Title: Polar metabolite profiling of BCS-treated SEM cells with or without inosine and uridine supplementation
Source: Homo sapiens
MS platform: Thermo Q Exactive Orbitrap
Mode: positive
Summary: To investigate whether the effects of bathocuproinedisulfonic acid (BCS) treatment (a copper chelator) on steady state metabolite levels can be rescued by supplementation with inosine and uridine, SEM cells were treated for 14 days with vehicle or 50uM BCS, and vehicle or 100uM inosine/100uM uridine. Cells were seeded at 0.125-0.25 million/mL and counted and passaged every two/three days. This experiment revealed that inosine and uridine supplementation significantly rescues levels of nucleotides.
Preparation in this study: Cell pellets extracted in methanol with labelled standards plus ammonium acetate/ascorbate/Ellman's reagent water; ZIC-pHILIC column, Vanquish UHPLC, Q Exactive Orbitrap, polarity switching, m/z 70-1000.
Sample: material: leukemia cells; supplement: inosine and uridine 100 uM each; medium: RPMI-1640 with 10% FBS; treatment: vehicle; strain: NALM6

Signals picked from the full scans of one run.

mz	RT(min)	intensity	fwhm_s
352.123	7.70	4.0e5	10
662.060	7.70	3.7e5	13
173.044	7.70	3.3e5	7
111.008	7.70	3.2e5	7
229.199	7.70	3.2e5	30
398.128	7.70	2.9e5	7
190.071	7.70	2.9e5	8
248.076	7.70	2.8e5	9
212.164	7.70	2.6e5	40
162.112	7.70	2.5e5	11
90.077	7.70	2.3e5	15
445.977	7.70	2.3e5	79
261.060	7.71	7.3e5	13
409.077	7.71	6.7e5	18
712.066	7.71	5.7e5	14
297.092	7.71	5.6e5	17
146.165	7.71	5.4e5	24
345.056	7.71	5.2e5	13
415.084	7.71	5.2e5	11
239.139	7.71	5.0e5	36
293.084	7.71	4.7e5	24
371.041	7.71	3.6e5	10
285.093	7.71	3.5e5	20
194.066	7.71	2.9e5	9
199.060	7.71	2.8e5	7
79.450	7.71	2.6e5	6
91.052	7.71	2.6e5	13
430.108	7.71	2.4e5	8
167.081	7.71	2.4e5	7
400.253	7.71	2.3e5	11
335.037	7.71	2.3e5	8
101.115	7.71	2.1e5	26
258.003	7.73	9.6e5	9
323.094	7.73	9.6e5	13
296.097	7.73	8.8e5	15
191.066	7.73	8.8e5	10
132.037	7.73	8.7e5	11
482.094	7.73	6.3e5	13
342.102	7.73	5.7e5	18
178.123	7.73	5.3e5	20
335.081	7.73	5.2e5	16
251.124	7.73	5.2e5	16
299.108	7.73	4.5e5	10
352.320	7.73	4.1e5	22
166.071	7.73	3.8e5	15
106.086	7.73	3.7e5	30
289.054	7.73	3.7e5	13
298.113	7.73	3.5e5	10
123.100	7.73	2.8e5	25
284.098	7.73	2.7e5	7
198.185	7.73	2.3e5	20
784.582	7.73	1.7e5	22
216.086	7.73	1.7e5	22
171.040	7.73	1.6e5	39
188.055	7.73	1.6e5	9
158.154	7.75	5.6e5	24
72.081	7.75	5.3e5	15
155.045	7.75	4.1e5	11
790.620	7.75	2.6e5	25
233.113	7.75	2.4e5	13
192.087	7.75	2.0e5	13
204.086	7.75	1.8e5	10
95.060	7.75	1.4e5	18
258.215	7.77	4.7e5	8
131.081	7.77	3.5e5	15
336.325	7.77	3.0e5	24
620.435	7.77	2.7e5	6
663.452	7.77	2.5e5	30
187.126	7.77	2.1e5	14
151.096	7.77	1.9e5	26
128.143	7.77	1.8e5	14
720.587	7.77	1.7e5	12
192.108	7.77	1.6e5	12
746.568	7.77	1.6e5	16
221.113	7.77	1.6e5	7
228.110	7.79	4.1e5	14
159.113	7.79	2.3e5	10
370.052	7.79	2.0e5	7
132.072	7.81	7.4e5	9
132.102	7.81	3.1e5	25
258.136	7.81	1.8e5	10
128.071	7.81	1.5e5	16
277.102	7.81	1.4e5	13
810.599	7.81	1.4e5	23
154.100	7.83	5.6e5	16
248.035	7.83	5.6e5	14
257.993	7.83	5.4e5	17
123.989	7.83	4.1e5	18
188.176	7.83	2.6e5	24
304.161	7.83	2.6e5	18
329.004	7.83	1.8e5	25
208.169	7.83	1.7e5	21
102.128	7.85	4.8e5	16
339.107	7.85	1.8e5	7
394.352	7.85	1.4e5	22
306.081	7.85	1.4e5	7
686.096	7.87	6.0e5	12
114.091	7.87	2.1e5	33
288.069	7.87	2.0e5	12
377.202	7.87	1.3e5	6
350.326	7.87	1.3e5	7
277.199	7.87	1.3e5	10
147.091	7.89	2.1e5	25
526.141	7.89	2.0e5	9
209.154	7.89	1.5e5	17
256.175	7.89	1.5e5	15
200.164	7.89	1.5e5	13
83.085	7.89	1.3e5	21
322.294	7.89	1.1e5	9
213.123	7.89	1.1e5	6
164.067	7.89	1.1e5	9
294.116	7.89	8.5e4	9
73.790	7.91	5.8e5	16
444.379	7.91	5.6e5	18
542.068	7.91	5.3e5	14
234.061	7.91	3.1e5	21
123.040	7.91	2.2e5	13
73.789	7.91	1.8e5	17
524.058	7.91	1.7e5	14
412.389	7.91	1.5e5	13
73.901	7.91	1.3e5	12
428.384	7.91	1.3e5	13
229.118	7.91	1.1e5	13
463.088	7.93	4.4e5	14
205.086	7.93	3.4e5	43
415.008	7.93	1.4e5	15
582.989	7.95	3.0e5	15
410.373	7.95	2.6e5	7
428.036	7.95	2.4e5	16
178.159	7.95	2.3e5	20
444.331	7.95	1.6e5	14
312.114	7.95	1.5e5	17
136.039	7.95	1.3e5	9
774.598	7.95	1.2e5	10
169.058	7.96	4.9e5	7
457.303	7.96	4.4e5	17
270.102	7.96	2.8e5	21
164.143	7.96	2.3e5	30
152.047	7.96	1.9e5	21
129.102	7.96	1.4e5	14
221.003	7.96	1.3e5	9
71.073	7.96	1.3e5	8
543.071	7.96	8.6e4	7
169.986	7.98	2.0e5	6
263.002	7.98	2.0e5	10
409.089	7.98	1.9e5	36
141.066	7.98	1.6e5	16
480.115	7.98	1.3e5	16
174.128	7.98	1.1e5	9
130.056	8.00	7.0e5	15
298.039	8.00	2.9e5	12
789.128	8.00	2.6e5	11
102.091	8.00	1.5e5	28
172.141	8.00	1.3e5	16
232.081	8.02	7.9e5	25
507.126	8.02	2.5e5	9
125.983	8.02	2.3e5	10
485.073	8.02	2.1e5	23
190.050	8.02	2.1e5	18
235.041	8.02	1.7e5	7
848.131	8.02	1.6e5	10
395.995	8.02	1.4e5	9
225.039	8.02	1.2e5	10
251.095	8.02	1.1e5	5
143.048	8.04	5.7e5	5
253.104	8.04	4.8e5	33
470.076	8.04	4.2e5	10
143.056	8.04	2.7e5	7
193.159	8.04	1.6e5	20
377.072	8.04	1.5e5	11
126.059	8.06	5.0e5	15
626.977	8.06	3.3e5	18
190.119	8.06	2.9e5	10
85.052	8.06	2.8e5	17
427.099	8.06	2.6e5	21
281.061	8.06	2.5e5	29
294.044	8.06	2.0e5	14
392.062	8.06	1.8e5	16
258.072	8.06	1.8e5	16
170.096	8.06	1.8e5	31
80.964	8.06	1.8e5	15
139.081	8.06	1.5e5	13
179.064	8.06	1.4e5	21
156.077	8.06	1.2e5	8
147.125	8.08	6.5e5	10
126.017	8.08	6.2e5	10
365.071	8.08	6.0e5	11
147.066	8.08	3.4e5	16
126.028	8.08	3.3e5	8
135.080	8.08	2.3e5	20
200.068	8.08	1.7e5	9
400.028	8.08	1.6e5	8
295.211	8.08	1.5e5	25
297.081	8.08	1.2e5	20
363.091	8.08	1.1e5	6
130.091	8.10	6.2e5	13
146.980	8.10	5.3e5	24
449.050	8.10	2.4e5	16
525.043	8.10	1.9e5	7
648.062	8.10	1.8e5	13
482.405	8.10	1.7e5	32
460.075	8.10	1.6e5	24
125.090	8.10	1.5e5	23
219.057	8.10	1.3e5	8
422.337	8.10	1.3e5	18
220.081	8.12	8.0e5	18
751.092	8.12	5.7e5	13
193.054	8.12	5.1e5	21
130.088	8.12	4.6e5	11
876.107	8.12	3.6e5	9
387.035	8.12	3.3e5	17
351.055	8.12	3.3e5	23
473.119	8.12	3.3e5	13
503.061	8.12	3.1e5	14
378.046	8.12	2.2e5	7
861.113	8.12	1.6e5	17
824.092	8.12	1.5e5	9
388.034	8.12	1.4e5	7
130.034	8.12	1.3e5	18
92.059	8.12	9.9e4	13
775.071	8.14	3.9e5	21
362.186	8.14	3.5e5	10
277.102	8.14	2.5e5	23
305.050	8.14	2.4e5	23
204.087	8.14	1.7e5	25
518.093	8.14	1.6e5	9
539.021	8.14	1.6e5	10
213.087	8.14	1.3e5	16
126.027	8.16	8.0e5	15
552.083	8.16	3.2e5	9
147.030	8.16	2.6e5	15
259.092	8.16	2.2e5	21
189.087	8.16	1.7e5	16
233.067	8.16	1.5e5	10
91.058	8.17	9.0e5	18
523.048	8.17	8.1e5	21
398.032	8.17	7.1e5	20
147.071	8.17	6.2e5	9
127.019	8.17	5.0e5	16
273.018	8.17	4.3e5	18
217.082	8.17	3.1e5	14
628.076	8.17	2.9e5	13
72.044	8.17	2.8e5	17
312.092	8.17	2.6e5	20
502.067	8.17	2.5e5	21
333.569	8.17	2.4e5	8
718.572	8.17	2.3e5	14
274.091	8.17	2.2e5	22
400.145	8.17	1.6e5	16
238.092	8.17	1.6e5	13
449.107	8.17	1.4e5	11
537.041	8.19	9.3e5	18
666.132	8.19	6.6e5	14
301.114	8.19	6.2e5	14
310.039	8.19	2.1e5	18
337.073	8.19	1.8e5	16
518.062	8.19	1.7e5	9
249.060	8.19	1.7e5	20
90.052	8.19	1.7e5	8
182.081	8.19	1.6e5	15
140.034	8.19	1.5e5	9
365.081	8.19	1.3e5	10
234.080	8.21	8.3e5	23
278.086	8.21	8.2e5	49
335.081	8.21	7.5e5	21
360.149	8.21	3.2e5	23
235.634	8.21	2.9e5	20
500.054	8.21	2.2e5	21
154.050	8.21	2.2e5	39
380.118	8.21	2.0e5	9
450.104	8.23	5.7e5	22
365.105	8.23	4.4e5	18
363.062	8.23	2.6e5	22
398.017	8.23	2.5e5	14
115.039	8.23	2.1e5	21
301.053	8.23	2.1e5	17
304.113	8.23	2.0e5	13
136.589	8.23	1.9e5	9
90.058	8.23	1.9e5	8
323.144	8.23	1.7e5	15
251.185	8.23	1.4e5	8
357.081	8.23	1.3e5	13
158.045	8.23	1.3e5	7
370.097	8.23	1.2e5	9
113.023	8.25	5.9e5	25
190.071	8.25	4.6e5	14
218.066	8.25	4.0e5	17
125.985	8.25	3.3e5	6
200.025	8.25	2.3e5	18
321.079	8.25	2.2e5	14
244.165	8.25	2.2e5	18
182.045	8.25	1.5e5	11
90.032	8.25	1.4e5	6
215.066	8.27	6.6e5	21
293.084	8.27	4.6e5	17
111.008	8.27	4.1e5	22
253.091	8.27	3.4e5	23
393.082	8.27	3.3e5	18
323.060	8.27	3.3e5	23
540.045	8.27	3.2e5	18
433.094	8.27	2.8e5	22
255.058	8.27	2.7e5	11
258.080	8.27	2.2e5	14
399.033	8.27	2.2e5	17
291.082	8.27	2.1e5	15
538.044	8.27	1.9e5	14
400.016	8.27	1.6e5	17
265.102	8.27	1.5e5	9
123.100	8.27	1.3e5	9
292.102	8.27	1.2e5	10
237.006	8.29	8.3e5	18
179.043	8.29	3.4e5	21
197.056	8.29	2.7e5	20
303.118	8.29	2.2e5	11
306.081	8.29	2.2e5	21
164.055	8.29	2.0e5	23
567.055	8.29	2.0e5	15
188.055	8.29	1.9e5	17
381.113	8.29	1.8e5	13
274.103	8.29	1.6e5	23
100.039	8.29	1.2e5	8
321.092	8.31	8.3e5	17
87.044	8.31	7.8e5	20
486.072	8.31	6.3e5	23
268.102	8.31	6.0e5	23
134.045	8.31	4.6e5	14
133.055	8.31	4.4e5	11
347.058	8.31	3.6e5	18
285.069	8.31	2.7e5	9
743.087	8.31	2.7e5	9
291.068	8.31	2.6e5	39
611.085	8.31	2.5e5	21
323.108	8.31	2.3e5	13
258.060	8.31	2.1e5	11
240.048	8.31	2.0e5	10
413.037	8.31	1.9e5	11
276.118	8.31	1.8e5	8
758.080	8.31	1.7e5	18
115.050	8.31	1.3e5	11
188.176	8.31	1.1e5	10
883.095	8.31	1.1e5	8
276.998	8.33	9.9e5	13
377.087	8.33	9.3e5	23
239.066	8.33	8.4e5	14
245.076	8.33	8.4e5	10
159.029	8.33	6.1e5	18
435.019	8.33	3.9e5	13
264.071	8.33	3.5e5	25
430.064	8.33	3.1e5	17
145.097	8.33	2.8e5	15
335.091	8.33	2.2e5	21
339.102	8.33	2.1e5	9
419.110	8.33	2.0e5	20
633.066	8.33	2.0e5	11
461.016	8.33	1.7e5	10
376.067	8.33	1.7e5	25
90.091	8.33	1.4e5	8
410.128	8.33	1.4e5	16
165.087	8.35	8.6e5	11
399.012	8.35	8.6e5	21
324.092	8.35	8.1e5	17
255.016	8.35	7.9e5	17
373.037	8.35	7.9e5	14
74.024	8.35	7.6e5	13
206.066	8.35	6.6e5	29
248.076	8.35	3.8e5	25
418.960	8.35	3.6e5	9
521.994	8.35	3.3e5	5
386.092	8.35	3.1e5	8
247.092	8.35	3.1e5	17
213.122	8.35	3.0e5	17
415.083	8.35	2.6e5	11
196.060	8.35	2.4e5	15
204.044	8.35	2.2e5	30
320.060	8.35	2.2e5	20
338.085	8.35	2.1e5	25
364.123	8.35	2.0e5	23
304.065	8.35	1.9e5	16
389.011	8.35	1.8e5	17
70.029	8.35	1.7e5	10
272.043	8.35	1.7e5	11
234.061	8.35	1.6e5	8
286.113	8.35	1.4e5	11
88.039	8.37	8.5e5	14
342.102	8.37	7.4e5	24
157.061	8.37	3.9e5	15
340.087	8.37	3.5e5	21
98.983	8.37	3.3e5	8
148.107	8.37	2.8e5	5
97.028	8.37	2.8e5	40
303.082	8.37	2.4e5	17
395.026	8.37	1.9e5	11
284.028	8.37	1.9e5	9
160.060	8.37	1.8e5	20
329.047	8.37	1.6e5	17
488.358	8.37	1.3e5	11
86.096	8.39	5.6e5	8
134.058	8.39	5.4e5	11
492.114	8.39	2.6e5	10
345.042	8.39	2.5e5	17
